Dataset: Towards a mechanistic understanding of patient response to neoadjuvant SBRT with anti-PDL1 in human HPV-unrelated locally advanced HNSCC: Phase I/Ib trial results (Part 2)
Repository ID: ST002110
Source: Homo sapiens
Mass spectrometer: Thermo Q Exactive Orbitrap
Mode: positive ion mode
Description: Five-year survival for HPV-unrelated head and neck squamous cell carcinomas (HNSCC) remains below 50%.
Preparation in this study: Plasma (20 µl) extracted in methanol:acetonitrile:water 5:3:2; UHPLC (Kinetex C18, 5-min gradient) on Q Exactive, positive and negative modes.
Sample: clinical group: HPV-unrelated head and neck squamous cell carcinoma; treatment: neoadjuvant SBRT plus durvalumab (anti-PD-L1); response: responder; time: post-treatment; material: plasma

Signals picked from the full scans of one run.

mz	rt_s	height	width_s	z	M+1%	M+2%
237.020	111	8.5e4	7	-	-	-
339.141	111	7.6e4	2	-	-	-
338.232	111	7.5e4	2	-	-	-
122.096	111	7.1e4	5	-	-	-
398.341	111	7.0e4	1	-	-	-
185.165	111	6.4e4	1	-	-	-
125.071	111	6.4e4	4	-	-	-
216.159	111	6.1e4	1	-	-	-
546.254	111	6.0e4	1	-	-	-
520.339	112	2.3e5	6	-	-	-
334.185	112	1.7e5	2	-	-	-
482.323	112	1.7e5	8	1	26	-
525.374	112	1.4e5	7	-	-	-
380.255	112	1.2e5	7	-	-	-
182.018	112	9.3e4	7	-	-	-
219.137	112	9.2e4	2	-	-	-
484.302	112	8.4e4	2	-	-	-
362.217	112	8.1e4	1	-	-	-
175.511	112	7.5e4	7	-	-	-
128.107	112	6.1e4	6	-	-	-
89.068	112	5.1e4	9	-	-	-
227.164	112	4.9e4	2	-	-	-
165.991	112	4.8e4	2	-	-	-
115.073	112	4.3e4	5	-	-	-
101.060	112	4.2e4	2	-	-	-
227.015	112	4.1e4	4	-	-	-
169.134	112	2.8e4	2	-	-	-
328.248	112	3.4e5	2	1	22	-
199.169	112	2.3e5	2	-	-	-
200.012	112	2.2e5	8	-	-	-
145.122	112	1.1e5	3	-	-	-
127.112	112	9.1e4	5	-	-	-
135.117	112	8.0e4	7	-	-	-
108.067	112	6.9e4	6	-	-	-
194.117	112	6.6e4	4	-	-	-
354.931	112	6.5e4	4	-	-	-
209.153	112	5.8e4	3	-	-	-
103.131	112	3.1e4	3	-	-	-
207.017	112	3.1e5	7	1	11	-
208.015	112	2.2e5	9	-	-	-
130.522	112	1.5e5	7	-	-	-
133.530	112	1.5e5	6	-	-	-
98.013	112	1.4e5	15	-	-	-
777.693	112	7.9e4	2	-	-	-
194.154	112	7.6e4	2	-	-	-
123.055	112	4.5e4	3	-	-	-
212.986	112	4.5e4	5	-	-	-
186.148	112	4.3e4	1	-	-	-
239.164	112	3.4e4	2	-	-	-
81.045	113	2.8e5	11	-	-	-
132.035	113	2.4e5	7	-	-	-
95.060	113	1.4e5	11	-	-	-
103.086	113	1.4e5	2	-	-	-
589.234	113	1.3e5	3	-	-	-
136.062	113	1.2e5	5	-	-	-
176.070	113	1.1e5	2	-	-	-
153.091	113	9.7e4	7	-	-	-
118.028	113	8.1e4	3	-	-	-
300.199	113	7.6e4	1	-	-	-
132.055	113	6.7e4	8	-	-	-
123.080	113	6.5e4	6	-	-	-
368.020	113	6.5e4	4	-	-	-
296.648	113	6.4e4	4	-	-	-
226.216	113	4.6e4	3	-	-	-
785.650	113	4.3e4	2	-	-	-
179.143	113	4.0e4	5	-	-	-
92.503	113	3.4e4	4	-	-	-
340.248	113	1.5e5	2	-	-	-
478.329	113	6.8e4	7	-	-	-
196.024	113	3.3e4	2	-	-	-
330.263	113	1.6e5	2	-	-	-
200.237	113	1.3e5	2	-	-	-
599.262	113	1.1e5	3	1	60	-
212.164	113	1.0e5	1	-	-	-
327.991	113	7.0e4	5	-	-	-
546.354	113	6.7e4	7	-	-	-
164.136	113	6.5e4	6	-	-	-
230.175	113	6.2e4	1	-	-	-
247.166	113	5.6e4	5	-	-	-
534.295	113	5.5e4	3	-	-	-
104.105	113	5.3e4	6	-	-	-
407.747	113	4.9e4	3	-	-	-
184.073	114	2.8e5	6	-	-	-
296.146	114	2.5e5	3	-	-	-
318.656	114	2.2e5	2	2	33	-
524.299	114	2.0e5	3	2	88	-
185.114	114	1.7e5	2	-	-	-
400.763	114	9.7e4	5	-	-	-
598.264	114	9.1e4	2	-	-	-
590.233	114	8.3e4	3	1	55	-
386.289	114	8.0e4	1	-	-	-
180.159	114	7.4e4	2	-	-	-
125.000	114	6.9e4	3	-	-	-
299.269	114	6.8e4	2	-	-	-
706.334	114	6.2e4	2	-	-	-
142.123	114	5.4e4	6	-	-	-
656.417	114	5.3e4	3	-	-	-
408.747	114	4.7e4	7	-	-	-
71.072	114	3.8e4	3	-	-	-
655.913	114	3.5e4	3	-	-	-
301.284	114	2.9e5	2	1	15	-
85.067	114	9.1e4	4	-	-	-
271.274	114	8.7e4	1	-	-	-
588.235	114	7.8e4	4	-	-	-
130.086	114	7.7e4	8	-	-	-
86.096	114	7.4e4	3	-	-	-
295.648	114	7.2e4	3	-	-	-
841.340	114	7.1e4	3	-	-	-
104.107	114	6.4e4	6	-	-	-
211.169	114	5.2e4	2	-	-	-
732.608	114	5.2e4	8	-	-	-
814.686	114	4.4e4	9	-	-	-
115.076	114	3.8e4	3	-	-	-
213.141	114	3.7e4	2	-	-	-
110.063	114	3.5e4	5	-	-	-
290.268	115	2.9e5	2	1	27	-
306.151	115	1.5e5	3	-	-	-
285.289	115	6.3e4	2	-	-	-
525.799	115	5.5e4	4	-	-	-
307.149	115	5.0e4	2	-	-	-
240.232	115	3.8e4	2	-	-	-
363.216	115	1.9e5	2	-	-	-
702.561	115	1.3e5	7	-	-	-
272.258	115	1.3e5	1	-	-	-
131.962	115	8.4e4	6	-	-	-
155.046	115	8.3e4	1	-	-	-
757.556	115	6.7e4	7	-	-	-
106.957	115	6.5e4	5	-	-	-
742.573	115	6.3e4	9	-	-	-
686.567	115	3.3e4	4	-	-	-
140.010	115	1.6e5	2	-	-	-
98.984	115	1.4e5	2	-	-	-
105.042	115	1.4e5	10	-	-	-
121.966	115	1.3e5	7	-	-	-
190.086	115	1.1e5	1	-	-	-
832.582	115	8.3e4	4	-	-	-
200.164	115	8.2e4	2	-	-	-
129.957	115	6.7e4	5	-	-	-
408.247	115	5.6e4	8	-	-	-
145.031	115	5.2e4	5	-	-	-
83.081	115	4.1e4	7	-	-	-
82.997	115	3.7e4	6	-	-	-
706.587	115	3.3e4	7	-	-	-
356.279	116	2.9e5	1	1	21	-
368.279	116	2.8e5	2	-	-	-
123.964	116	8.0e4	4	-	-	-
362.217	116	7.1e4	2	-	-	-
311.151	116	6.9e4	3	-	-	-
812.670	116	5.6e4	3	-	-	-
478.324	116	5.5e4	3	-	-	-
145.022	116	5.3e4	6	-	-	-
86.096	116	5.3e4	3	-	-	-
85.061	116	4.2e4	8	-	-	-
510.390	116	3.6e4	3	-	-	-
255.206	116	1.1e5	2	-	-	-
462.196	116	1.1e5	2	-	-	-
209.117	116	7.8e4	1	-	-	-
269.138	116	5.3e4	2	-	-	-
90.507	116	2.9e5	2	-	-	-
251.127	116	1.8e5	2	-	-	-
466.315	116	1.5e5	2	-	-	-
98.079	116	7.2e4	7	-	-	-
766.573	116	6.1e4	4	-	-	-
266.172	116	4.5e4	1	-	-	-
85.078	116	3.8e4	3	-	-	-
131.956	116	3.5e4	5	-	-	-
397.323	116	3.3e4	5	-	-	-
810.599	117	2.7e5	6	-	-	-
705.581	117	1.7e5	6	-	-	-
310.154	117	1.3e5	3	2	43	-
289.640	117	1.2e5	3	-	-	-
675.542	117	1.1e5	9	-	-	-
290.640	117	6.4e4	3	-	-	-
537.806	117	5.7e4	3	2	59	-
184.068	117	4.4e4	7	-	-	-
358.294	117	1.9e5	1	-	-	-
780.551	117	1.1e5	11	1	59	-
734.568	117	1.1e5	9	1	46	-
756.553	117	1.1e5	7	-	-	-
768.588	117	7.9e4	10	-	-	-
148.987	117	7.0e4	5	-	-	-
214.252	117	5.6e4	2	-	-	-
584.277	117	5.4e4	3	-	-	-
394.294	117	5.1e4	2	-	-	-
725.555	117	4.4e4	6	-	-	-
733.555	117	4.1e4	5	-	-	-
835.601	117	3.4e4	4	-	-	-
795.608	117	3.3e4	5	-	-	-
83.078	117	3.2e4	4	-	-	-
744.586	117	3.1e4	4	-	-	-
338.341	117	2.9e4	5	-	-	-
247.166	117	2.3e4	3	-	-	-
254.247	117	2.0e4	3	-	-	-
370.294	117	2.7e5	2	1	24	-
407.747	117	6.5e4	3	-	-	-
836.613	117	3.7e4	3	-	-	-
157.122	117	2.9e4	4	-	-	-
91.006	118	1.9e5	2	-	-	-
290.139	118	1.7e5	3	-	-	-
811.603	118	1.6e5	8	1	39	-
